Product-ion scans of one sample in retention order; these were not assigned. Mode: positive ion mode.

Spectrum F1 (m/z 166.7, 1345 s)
73.8 / 185
80.8 / 67
106.6 / 52
118.6 / 51
119.8 / 716
121.0 / 127
133.4 / 24
134.6 / 632
139.1 / 50
148.7 / 511
149.6 / 34
150.6 / 63
152.3 / 999
166.6 / 651

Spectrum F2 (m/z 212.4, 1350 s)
149.9 / 620
155.9 / 140
162.7 / 70
180.0 / 513
193.8 / 430
194.8 / 562
196.4 / 129
200.6 / 999
212.4 / 934

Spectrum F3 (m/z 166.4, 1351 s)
74.6 / 182
110.6 / 89
119.0 / 75
119.9 / 999
121.2 / 146
122.9 / 55
132.4 / 64
133.4 / 344
134.6 / 690
136.8 / 94
137.7 / 251
138.6 / 174
147.7 / 118
148.5 / 354
152.4 / 609
164.9 / 92
166.6 / 238

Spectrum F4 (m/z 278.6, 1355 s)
86.7 / 30
148.8 / 395
158.5 / 52
166.7 / 106
197.9 / 49
204.5 / 999
205.9 / 39
206.7 / 110
220.5 / 125
232.6 / 195
242.8 / 21
249.3 / 74
260.7 / 195
278.8 / 22

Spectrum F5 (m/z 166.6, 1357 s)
103.5 / 72
107.0 / 176
119.9 / 699
124.7 / 126
133.6 / 383
134.6 / 892
139.0 / 220
148.8 / 544
150.4 / 199
151.5 / 402
152.5 / 999
166.5 / 240

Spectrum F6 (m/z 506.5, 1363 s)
320.2 / 130
334.0 / 164
371.6 / 235
399.5 / 85
408.1 / 263
442.9 / 597
449.2 / 999
477.6 / 374
478.9 / 470
482.7 / 244
489.1 / 116
496.6 / 334
501.1 / 133

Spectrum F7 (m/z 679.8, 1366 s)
245.2 / 369
286.3 / 408
352.7 / 489
353.5 / 174
367.4 / 266
475.9 / 212
514.3 / 370
563.6 / 369
594.8 / 196
632.8 / 387
648.4 / 360
649.2 / 141
650.2 / 125
651.7 / 380
674.7 / 173
679.8 / 999

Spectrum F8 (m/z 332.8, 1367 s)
118.7 / 89
119.9 / 362
147.1 / 81
158.9 / 74
167.9 / 84
202.8 / 53
211.9 / 161
242.6 / 64
277.9 / 89
278.7 / 426
295.9 / 624
296.9 / 188
304.8 / 507
313.4 / 472
314.1 / 91
315.6 / 88
317.8 / 143
333.0 / 999

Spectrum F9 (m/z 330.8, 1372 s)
155.9 / 41
156.8 / 56
181.5 / 87
184.6 / 44
202.8 / 59
210.9 / 73
228.9 / 40
244.9 / 22
258.8 / 63
268.7 / 20
276.8 / 140
283.7 / 31
294.3 / 24
294.9 / 999
299.0 / 27
306.0 / 37
312.8 / 543
330.9 / 47

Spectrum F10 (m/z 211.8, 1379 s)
112.7 / 26
122.7 / 86
134.7 / 69
137.0 / 30
138.6 / 39
140.8 / 24
149.0 / 999
149.9 / 40
164.8 / 82
170.0 / 73
176.0 / 146
176.9 / 41
179.5 / 72
192.2 / 42
193.2 / 49
194.8 / 92
200.6 / 51
212.2 / 109

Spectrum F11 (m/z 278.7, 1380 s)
148.8 / 342
166.6 / 262
202.4 / 205
204.6 / 999
208.8 / 65
218.8 / 21
220.9 / 165
232.8 / 114
236.8 / 74
243.3 / 25
246.4 / 85
259.8 / 85
260.6 / 126
276.5 / 26
278.6 / 278

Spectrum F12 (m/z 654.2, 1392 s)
213.0 / 244
230.9 / 277
239.3 / 559
413.1 / 523
466.1 / 132
473.7 / 98
525.1 / 372
560.2 / 782
565.3 / 999
581.8 / 177
593.9 / 206
603.1 / 216
616.2 / 334
624.6 / 75
639.9 / 217

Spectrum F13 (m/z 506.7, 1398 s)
208.5 / 261
254.7 / 151
282.8 / 294
306.4 / 790
386.4 / 96
405.2 / 525
408.9 / 76
412.6 / 424
415.2 / 243
417.4 / 91
458.0 / 999
460.7 / 629
475.2 / 451
488.0 / 555
489.1 / 146
492.4 / 334
506.9 / 770

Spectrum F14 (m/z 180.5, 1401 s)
105.8 / 137
108.9 / 71
119.9 / 220
123.0 / 214
134.8 / 169
138.7 / 54
148.4 / 53
152.4 / 65
154.4 / 70
159.8 / 139
162.0 / 412
162.7 / 999
165.7 / 73
166.4 / 107
180.8 / 498

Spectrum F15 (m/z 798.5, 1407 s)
453.1 / 213
554.2 / 143
598.5 / 563
657.1 / 464
684.2 / 71
689.4 / 693
693.3 / 178
716.7 / 287
737.8 / 556
752.1 / 386
770.2 / 510
776.2 / 628
778.8 / 668
780.2 / 86
786.8 / 43
787.5 / 149
798.8 / 999

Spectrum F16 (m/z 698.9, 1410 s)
271.4 / 68
390.6 / 330
470.9 / 79
527.6 / 722
545.8 / 323
576.9 / 133
583.0 / 63
607.8 / 326
610.2 / 98
614.4 / 999
617.7 / 68
623.9 / 169
640.7 / 69
671.2 / 169
676.2 / 133
681.1 / 151
689.1 / 81
699.0 / 449

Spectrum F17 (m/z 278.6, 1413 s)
80.6 / 167
90.6 / 237
148.8 / 685
166.6 / 501
167.5 / 634
172.8 / 77
203.7 / 207
204.5 / 999
232.2 / 82
234.7 / 130
236.3 / 309
243.8 / 433
245.8 / 200
250.4 / 213
260.3 / 41
261.6 / 119
264.2 / 87

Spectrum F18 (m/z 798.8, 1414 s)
336.8 / 454
434.6 / 681
472.1 / 132
585.0 / 68
634.2 / 117
638.3 / 55
667.1 / 182
713.7 / 168
718.1 / 58
752.7 / 205
756.7 / 204
781.3 / 298
783.2 / 258
787.6 / 546
788.8 / 595
789.9 / 999

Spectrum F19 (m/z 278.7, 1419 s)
148.9 / 231
158.8 / 51
162.8 / 30
166.7 / 177
191.0 / 87
204.5 / 999
205.5 / 30
207.7 / 63
218.4 / 43
232.6 / 75
235.0 / 44
245.5 / 62
250.4 / 40
260.5 / 82
263.7 / 37
264.4 / 187
278.4 / 131

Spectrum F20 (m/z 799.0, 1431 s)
457.9 / 212
458.7 / 245
627.2 / 162
655.4 / 216
669.4 / 153
686.8 / 253
689.3 / 313
705.4 / 94
737.7 / 81
753.1 / 615
754.8 / 88
771.1 / 83
775.3 / 299
783.0 / 210
796.2 / 999
799.1 / 100

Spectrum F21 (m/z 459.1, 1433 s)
233.8 / 51
234.6 / 309
252.4 / 255
266.7 / 164
298.1 / 72
346.8 / 118
362.6 / 145
363.8 / 832
364.5 / 740
378.3 / 999
387.0 / 134
391.2 / 134
392.5 / 118
408.1 / 106
410.6 / 52
441.1 / 63
450.0 / 62
459.2 / 215

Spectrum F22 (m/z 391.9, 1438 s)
112.6 / 32
148.9 / 999
149.9 / 21
162.8 / 37
166.7 / 625
180.6 / 76
260.4 / 264
278.7 / 883
279.7 / 57

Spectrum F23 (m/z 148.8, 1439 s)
101.8 / 101
115.6 / 48
116.6 / 999
128.4 / 31
130.1 / 74
134.5 / 386
148.7 / 384

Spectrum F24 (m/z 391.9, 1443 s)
112.6 / 53
148.9 / 999
162.9 / 25
166.7 / 593
180.7 / 33
260.3 / 306
278.6 / 807
279.8 / 25

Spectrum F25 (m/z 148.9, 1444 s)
67.0 / 27
84.8 / 55
101.4 / 37
102.2 / 58
104.9 / 27
116.6 / 999
120.9 / 37
129.7 / 46
130.6 / 43
134.4 / 642
148.8 / 252

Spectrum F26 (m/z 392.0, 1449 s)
112.5 / 46
148.9 / 999
149.8 / 69
162.9 / 75
166.7 / 540
180.4 / 30
259.1 / 24
260.4 / 321
261.3 / 31
277.6 / 48
278.7 / 926
279.5 / 46

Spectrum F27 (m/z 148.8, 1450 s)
67.7 / 26
102.7 / 31
115.0 / 57
115.7 / 38
116.6 / 999
131.7 / 23
132.7 / 31
133.9 / 70
134.5 / 443
148.9 / 334

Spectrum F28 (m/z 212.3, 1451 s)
83.7 / 192
94.8 / 106
148.9 / 904
150.0 / 55
172.5 / 79
176.7 / 182
184.7 / 150
194.7 / 999
198.5 / 216
200.6 / 185

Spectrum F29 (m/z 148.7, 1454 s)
104.8 / 23
116.6 / 999
120.8 / 28
129.9 / 93
130.8 / 56
134.4 / 284
148.8 / 160

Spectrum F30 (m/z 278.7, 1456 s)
112.5 / 37
122.7 / 34
148.8 / 767
166.6 / 999
180.3 / 37
191.0 / 27
197.9 / 32
203.7 / 109
204.5 / 616
221.6 / 44
222.7 / 26
232.8 / 38
260.6 / 43
264.5 / 57
270.1 / 32

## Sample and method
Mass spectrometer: LCQ Advantage
Treatment: taurolithocholic acid (TLCA)
Run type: medium control
Data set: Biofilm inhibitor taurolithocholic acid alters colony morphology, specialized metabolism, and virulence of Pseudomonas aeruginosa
